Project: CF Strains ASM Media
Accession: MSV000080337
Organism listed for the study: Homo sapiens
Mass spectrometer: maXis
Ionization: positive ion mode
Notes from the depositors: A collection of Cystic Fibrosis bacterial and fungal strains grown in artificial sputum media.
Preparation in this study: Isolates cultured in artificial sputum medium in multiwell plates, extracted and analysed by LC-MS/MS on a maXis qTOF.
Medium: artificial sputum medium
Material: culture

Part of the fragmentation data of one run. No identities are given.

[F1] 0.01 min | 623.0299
big peaks: 333.9455 393.9685 415.9716 477.9928 540.0009 558.0164 623.0336. mid-size peaks: 291.9363 331.9457 351.9660 413.9770 414.9787 455.9792 457.9821 475.9961 507.1886.

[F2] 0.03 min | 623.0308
big peaks: 125.9895 331.9545 393.9701 415.9702 455.9893 475.9842 477.9839 540.0066 558.0159 623.0347. mid-size peaks: 223.9203 247.9326 289.9447 291.9743 310.9231 351.9042 351.9683 370.9568 411.9756 413.9796 522.3965 541.0009.

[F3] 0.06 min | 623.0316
big peaks: 415.9651 540.0097 623.0330. mid-size peaks: 136.9334 164.9546 268.9835 269.9381 288.9054 289.9876 311.9513 349.9719 352.0239 393.9669 413.9733 455.9877 476.0005 476.9968 478.0013 540.0754 558.0159.

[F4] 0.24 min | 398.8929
big peaks: 180.9275. mid-size peaks: 164.9527 196.9044 282.8904 288.9041. small peaks: 158.9432 181.0173 182.9277 186.9379 202.9153 212.8891 214.8690 218.8895 284.8837 300.8963 308.9174 328.9052 346.9097 350.9566.

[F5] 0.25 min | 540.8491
big peaks: 180.9261 322.8782. mid-size peaks: 164.9513 212.8770 282.8910 288.9082 304.8788 306.9010 328.8923 384.8730 406.8366 430.8556 448.8651. small peaks: 158.9447 182.9221 198.8896 262.9390 284.9265 324.8743 338.8567 424.8472 430.9104.

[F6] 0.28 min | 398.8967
big peaks: 180.9286 196.9067 282.8925. mid-size peaks: 158.9445 164.9519 300.9026 336.8302. small peaks: 54.0603 98.9925 114.9107 135.0207 142.9704 150.9987 182.9287 198.9012 208.0280 212.8812 246.9959 262.9469 288.8994 306.9096 354.8301.

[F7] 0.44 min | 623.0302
big peaks: 236.9981 475.9959 540.0045 558.0192 623.0311. mid-size peaks: 125.9932 254.9173 290.9191 291.9371 309.9472 334.9268 393.9738 433.9959 455.9843 477.9883 497.8491 540.1968 541.0126 542.0185. small peaks: 270.9209 413.9814 478.9890.

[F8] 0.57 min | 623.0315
big peaks: 287.9476 475.9936 540.0054 558.0107 623.0338. mid-size peaks: 113.9458 125.9933 266.9208 282.8489 291.9433 309.2431 351.9641 352.9433 373.9665 393.9704 411.9920 415.9773 455.9909 477.9878 478.0425 520.0125 541.0066.

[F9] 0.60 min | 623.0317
big peaks: 477.9850 540.0059 558.0182 623.0294. mid-size peaks: 125.9955 175.0407 185.9474 188.9617 256.9367 331.0752 331.9561 333.9507 351.9569 392.9748 393.9710 413.9743 415.9742 455.9897 475.9917 519.9852 541.0106. small peaks: 190.9864.

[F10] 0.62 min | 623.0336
big peaks: 455.9905 475.9957 540.0043 558.0168 623.0319. mid-size peaks: 83.9002 136.9427 269.9382 330.9814 331.9486 351.9569 352.9289 368.4424 393.9749 395.9756 413.9715 414.9551 415.9796 476.9816 477.9863 478.9753 520.0102.

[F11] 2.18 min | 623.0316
big peaks: 311.9380 415.9723 540.0065 558.0140 623.0320. mid-size peaks: 105.9904 190.9042 212.9166 269.9329 287.9721 288.9293 301.9842 331.9606 354.9580 393.9738 394.8650 413.9746 455.9888 475.9984 477.9840 541.0018 582.5883.

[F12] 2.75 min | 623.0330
big peaks: 413.9760 477.9902 540.0049 623.0298. mid-size peaks: 127.0375 127.9870 177.0505 186.0763 331.9596 334.0078 351.9717 364.9934 392.0652 393.9554 416.9901 455.8072 457.9741 476.0052 486.3229 540.9972 558.0159 620.7912.
